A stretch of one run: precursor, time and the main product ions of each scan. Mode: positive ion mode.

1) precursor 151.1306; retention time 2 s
strong (>30%): 134.0955 135.1039 136.1065 151.1327
medium (5-30%): 108.0769 110.0101 120.0783 121.0868 122.0931 128.9646 132.0017 133.0054 148.1146

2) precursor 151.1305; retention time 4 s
strong (>30%): 135.1042
medium (5-30%): 98.0248 107.0715 120.0869 132.0092 134.0968 136.1087 151.1321
weak (<5%): 106.0669 109.9490 111.0137 123.0095 134.9377 135.0420 135.1445 137.0054 143.9109

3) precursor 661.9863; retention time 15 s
strong (>30%): 659.9812
medium (5-30%): 205.9579 424.3773 565.0007 603.0463 640.9943
weak (<5%): 339.2271 339.9128 382.9622 386.8276 456.4181 528.7505 562.8267 568.8436 638.7248 641.4992 646.2411 652.0266

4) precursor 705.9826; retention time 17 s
strong (>30%): 644.0070
medium (5-30%): 148.9827 330.9286 429.9014 459.9669 467.9745 487.8255 534.9744 562.0151 581.9575 582.0344 590.3799 602.0098 603.0068 622.0313 640.0184 645.0143 705.9791

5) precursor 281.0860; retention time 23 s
strong (>30%): 113.0331 150.9816 281.0833
medium (5-30%): 133.0163 149.0422 152.9758 169.9928 179.9586 183.0958 195.0169 205.0136 205.9865 214.9940 234.0182 241.0128 260.9748 263.1107 267.0345

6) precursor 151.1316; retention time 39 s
strong (>30%): 134.0963 135.1040
medium (5-30%): 91.0518 95.0776 104.0107 118.0605 120.0801 121.0832 122.0938 128.0183 132.0031 134.9998 136.1097 151.1315
weak (<5%): 107.0734 108.0869 135.0461 137.1099

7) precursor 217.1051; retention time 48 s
strong (>30%): 217.1019
medium (5-30%): 100.9906 102.9883 110.9759 113.0569 128.9892 146.9950 157.0120 170.9595 170.9959 174.9877 176.9359 184.0288 187.1140 189.1148 191.0574 193.0017 193.0432

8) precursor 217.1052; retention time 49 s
strong (>30%): 217.1044
medium (5-30%): 105.0322 134.9398 135.0045 141.1641 147.0818 161.0601 166.0177 176.9253 183.0177 186.9533 187.1275 194.0149 201.1678
weak (<5%): 154.9415 165.0038 174.9909 193.0018

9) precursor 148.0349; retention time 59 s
strong (>30%): 134.0959 135.1034
medium (5-30%): 90.9740 104.0453 106.0053 117.0723 120.0787 122.0928 123.0071 123.0667 124.0156 128.9530 131.9998 136.1051 137.0215 142.9954 146.0602 146.1180

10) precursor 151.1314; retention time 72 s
strong (>30%): 134.0949 135.1031
medium (5-30%): 94.0597 107.0467 107.0899 108.0787 120.0795 128.0168 131.0702 132.0031 136.0332 136.1051 151.1307
weak (<5%): 107.9360 117.0680 128.9869 135.9868 148.1094

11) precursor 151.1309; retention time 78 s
strong (>30%): 135.1045
medium (5-30%): 105.0505 110.0073 110.9758 120.0819 122.0972 132.0045 134.0965 134.9352 136.1051 151.1312
weak (<5%): 109.0887 118.0693 128.9869 132.0769 132.9475 137.1799 148.1148

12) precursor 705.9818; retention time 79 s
strong (>30%): 644.0066
medium (5-30%): 328.8933 336.9363 379.3605 428.9074 469.8533 476.9808 477.4242 512.9586 517.9984 522.9319 525.8578 539.9988 562.0150 602.0102 622.0007 645.0162 646.0110

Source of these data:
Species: Veillonella sp. 6127
Acquired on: maXis
Material: biofilm extract
Dataset: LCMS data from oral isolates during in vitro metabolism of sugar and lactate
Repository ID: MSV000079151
